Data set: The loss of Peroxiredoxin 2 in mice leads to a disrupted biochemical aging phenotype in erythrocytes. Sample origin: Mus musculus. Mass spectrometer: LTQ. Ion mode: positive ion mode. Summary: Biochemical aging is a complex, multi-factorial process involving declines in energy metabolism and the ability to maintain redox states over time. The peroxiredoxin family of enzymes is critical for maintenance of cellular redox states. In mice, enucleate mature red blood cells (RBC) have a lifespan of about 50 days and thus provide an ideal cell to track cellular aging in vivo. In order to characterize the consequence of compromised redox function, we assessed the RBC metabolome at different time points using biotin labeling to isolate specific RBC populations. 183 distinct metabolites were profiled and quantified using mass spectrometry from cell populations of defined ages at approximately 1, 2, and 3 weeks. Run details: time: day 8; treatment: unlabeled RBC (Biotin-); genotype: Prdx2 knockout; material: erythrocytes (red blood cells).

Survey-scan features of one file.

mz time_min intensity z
399.2 5.31 2.2e5 -
274.1 5.31 1.4e5 1
421.2 5.31 1.1e5 -
477.3 5.31 7.5e4 -
394.4 5.34 1.2e5 -
756.5 5.35 1.4e5 1
376.0 5.35 1.3e5 -
377.2 5.35 7.9e4 -
290.0 5.35 2.0e5 -
381.3 5.35 7.8e4 -
344.2 5.36 8.5e4 -
396.1 5.37 2.5e5 1
785.4 5.37 8.2e4 1
805.5 5.37 2.5e5 -
804.5 5.37 2.5e5 -
810.9 5.37 2.1e5 1
380.0 5.37 1.4e5 -
412.1 5.37 8.5e4 -
304.1 5.38 2.1e5 -
520.2 5.38 7.9e4 -
782.4 5.39 5.1e5 1
429.3 5.40 1.2e5 -
787.5 5.40 1.0e5 -
806.5 5.40 1.0e5 -
348.1 5.40 1.1e5 -
430.4 5.40 9.8e4 -
453.9 5.41 9.2e4 -
489.1 5.41 8.0e4 -
472.1 5.42 1.4e5 1
130.2 5.42 1.1e5 -
477.4 5.42 8.1e4 -
102.2 5.42 4.3e5 -
391.1 5.42 1.3e5 -
444.1 5.43 1.1e5 -
468.1 5.44 9.7e4 1
470.2 5.44 9.1e4 -
766.4 5.45 7.6e4 1
678.4 5.46 1.2e5 -
365.1 5.46 8.3e4 -
318.1 5.46 1.6e5 -
